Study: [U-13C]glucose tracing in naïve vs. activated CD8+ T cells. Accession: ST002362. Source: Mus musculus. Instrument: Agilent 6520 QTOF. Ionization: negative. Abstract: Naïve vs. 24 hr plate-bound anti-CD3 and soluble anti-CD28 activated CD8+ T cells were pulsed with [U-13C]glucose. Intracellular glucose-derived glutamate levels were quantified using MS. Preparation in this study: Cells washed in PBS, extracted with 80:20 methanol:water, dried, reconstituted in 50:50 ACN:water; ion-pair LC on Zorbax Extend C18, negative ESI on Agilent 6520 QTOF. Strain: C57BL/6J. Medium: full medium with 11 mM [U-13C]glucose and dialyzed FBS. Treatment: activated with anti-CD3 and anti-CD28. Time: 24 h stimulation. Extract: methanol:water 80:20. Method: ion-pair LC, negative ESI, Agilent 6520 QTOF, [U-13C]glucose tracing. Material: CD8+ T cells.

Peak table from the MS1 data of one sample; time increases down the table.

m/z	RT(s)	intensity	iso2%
265.003	100	1.9e3	-
269.001	101	2.2e3	-
162.999	101	2.8e3	-
315.007	101	1.4e3	-
274.996	101	1.4e3	-
236.994	101	1.7e3	-
347.010	101	1.4e3	-
159.008	101	1.2e3	-
149.994	101	3.6e3	-
363.006	101	1.5e3	-
329.002	101	1.4e3	-
441.015	101	1.4e3	-
481.015	101	1.3e3	-
311.004	101	1.2e3	-
293.179	102	1.6e3	-
537.023	102	1.2e3	-
182.991	102	4.8e3	-
569.021	102	1.3e3	-
365.014	102	1.3e3	-
513.025	102	1.3e3	-
236.998	102	1.2e3	-
385.012	102	1.8e3	-
397.011	102	1.4e3	-
471.013	102	1.4e3	-
285.002	102	1.4e3	-
449.017	103	1.5e3	-
303.008	103	1.3e3	-
415.017	103	1.5e3	-
549.029	103	1.3e3	-
361.005	104	2.3e3	-
431.015	104	1.7e3	-
489.022	104	1.5e3	-
511.025	104	1.4e3	-
405.015	104	2.7e3	-
314.943	104	2.6e3	-
194.995	104	2.0e3	-
403.015	104	2.0e3	-
130.994	104	1.8e3	-
263.002	104	1.6e3	-
533.027	104	1.5e3	-
349.014	104	1.4e3	-
213.002	104	1.4e3	-
519.030	104	1.4e3	-
521.022	104	1.2e3	-
581.021	104	1.2e3	-
241.010	104	4.0e3	-
103.022	104	4.0e3	-
307.005	104	2.9e3	-
316.941	104	2.7e3	-
163.000	104	2.6e3	-
159.008	104	2.6e3	-
293.007	104	2.3e3	-
325.004	104	2.3e3	-
487.021	104	2.1e3	-
417.018	104	2.0e3	-
433.021	104	2.0e3	-
271.014	104	2.0e3	-
188.951	104	1.6e3	-
447.029	104	1.6e3	-
509.020	104	1.4e3	-
427.021	104	1.4e3	-
547.028	104	1.4e3	-
481.021	104	1.3e3	-
171.066	104	1.3e3	-
497.026	104	1.2e3	-
461.031	104	1.2e3	-
199.000	104	1.2e3	-
214.992	104	4.6e3	-
207.004	104	2.7e3	-
216.994	104	2.4e3	-
270.039	104	2.2e3	-
237.004	104	2.2e3	-
371.011	104	1.9e3	-
483.021	104	1.9e3	-
385.015	104	1.8e3	-
154.994	104	1.5e3	-
205.009	104	1.3e3	-
517.028	104	1.3e3	-
499.027	104	1.2e3	-
289.010	105	2.5e3	-
337.016	105	2.4e3	-
301.011	105	2.2e3	-
267.008	105	1.8e3	-
317.007	105	1.8e3	-
231.001	105	1.7e3	-
449.026	105	1.6e3	-
253.008	105	1.5e3	-
413.017	105	1.5e3	-
465.027	105	1.4e3	-
475.023	105	1.2e3	-
269.008	105	2.8e3	-
197.039	105	2.8e3	-
401.016	105	2.1e3	-
335.014	105	1.9e3	-
389.010	105	1.9e3	-
248.996	105	1.8e3	-
192.995	105	1.7e3	-
175.001	105	1.6e3	-
313.011	105	1.5e3	-
399.021	105	1.5e3	-
